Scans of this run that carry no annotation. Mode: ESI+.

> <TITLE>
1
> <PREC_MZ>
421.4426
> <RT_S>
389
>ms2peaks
419.2758;100
239.1490;22
133.0863;13
177.1073;6
403.2827;6
113.1317;5
387.2637;5
419.3409;5
139.0320;4
315.2863;4
285.1536;4
271.2589;4

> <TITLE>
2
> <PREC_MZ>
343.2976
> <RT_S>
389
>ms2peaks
341.2095;100
340.7261;60
277.2156;57
279.2242;34
282.2820;34
149.1308;33
219.1772;33
235.0371;33
341.7256;33
107.0858;32
193.1188;32
129.0882;30
269.2342;30
341.2669;30
135.1120;28
295.2234;28
305.2523;28
189.0427;28

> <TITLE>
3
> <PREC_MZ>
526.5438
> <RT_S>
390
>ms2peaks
509.4048;100
510.4077;53
327.2020;33
133.0861;26
177.1096;12
507.3948;11
511.4089;11
221.1375;10
315.2850;9
328.2038;8
524.4154;8
283.1771;7
508.3983;7
317.2006;5
227.2344;5
309.1855;5
465.3755;5
374.1292;4

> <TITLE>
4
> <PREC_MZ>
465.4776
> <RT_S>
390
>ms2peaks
283.1743;100
463.3018;95
177.1115;34
133.0842;33
315.2880;22
284.1771;21
431.7820;21
239.1456;20
431.2859;20
210.1140;19
419.2205;14
195.1237;14
337.1586;12
221.1473;12
451.3570;12
329.1904;12
151.1031;12
233.1345;11

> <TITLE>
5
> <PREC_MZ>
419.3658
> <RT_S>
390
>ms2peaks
239.1484;100
177.1118;45
133.0853;36
387.2509;31
329.1826;26
166.0925;23
125.1303;22
387.7559;21
353.2041;21
371.2127;19
188.1022;19
240.1532;19
195.1203;17
353.2650;17
395.2313;17
293.1317;14
417.3160;14
335.1895;14

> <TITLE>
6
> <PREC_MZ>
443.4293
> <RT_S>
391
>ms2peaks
441.3190;100
409.2702;4

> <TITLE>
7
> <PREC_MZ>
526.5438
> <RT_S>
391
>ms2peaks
509.4059;100
510.4092;39
327.2009;26
133.0851;25
177.1110;22
524.4171;11
221.1370;10
315.2914;10
328.2049;8
271.2615;7
511.4117;7
239.1505;6
272.2692;6
309.1899;5
524.3831;5
507.4074;4

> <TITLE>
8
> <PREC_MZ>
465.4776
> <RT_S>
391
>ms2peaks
283.1748;100
463.3051;72
177.1121;50
133.0859;28
431.2822;27
463.3680;20
188.1019;18
134.0935;16
284.1750;15
431.7749;15
113.1320;14
377.3186;13
439.7680;12
232.1329;12
210.1204;12
451.3557;12
266.1805;11
315.2911;11

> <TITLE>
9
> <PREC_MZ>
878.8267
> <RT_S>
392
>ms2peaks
177.1111;100
193.1658;94
366.1211;87
641.6802;84
137.0613;83
180.0665;81
737.2156;81
131.0762;79
158.9910;79
301.0466;79
335.1848;79
431.1978;79
619.2539;79
133.0840;78
393.1381;78
228.0885;76
591.2509;75
667.3141;75

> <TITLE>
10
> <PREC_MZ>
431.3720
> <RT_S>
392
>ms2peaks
429.3150;100
329.1873;48
133.0853;42
377.2870;37
144.0784;22
395.2937;20
177.1122;19
428.7696;18
329.6846;18
340.2086;18
155.1023;17
221.1402;16
428.2811;16
188.1015;16
371.2468;15
420.2900;15
265.1556;15
189.0454;15

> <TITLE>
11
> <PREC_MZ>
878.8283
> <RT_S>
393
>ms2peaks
133.0876;100
875.3855;61
875.5757;61
177.1166;60
377.1909;56
441.2615;56
530.2883;54
632.2393;53
135.0976;52
224.1330;52
693.5911;49
796.3627;49
875.0988;48
131.0693;47
161.1180;47
111.1091;46
327.9315;46
521.2095;45

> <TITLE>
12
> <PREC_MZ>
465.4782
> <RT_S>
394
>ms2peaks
283.1741;100
177.1113;51
133.0848;45
463.3004;41
431.7832;29
431.2766;27
284.1784;24
221.1362;23
195.1228;18
265.1647;18
271.2654;16
183.2118;14
227.2325;12
335.1972;12
463.3619;12
239.1461;11
318.1996;10
383.1870;10

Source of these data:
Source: Cyanobacteria
Acquired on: maXis
Preparation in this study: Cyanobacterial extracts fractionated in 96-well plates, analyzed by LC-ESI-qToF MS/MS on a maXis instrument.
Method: LC-ESI-qToF MS/MS, maXis
Data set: Cyanobacteria
Repository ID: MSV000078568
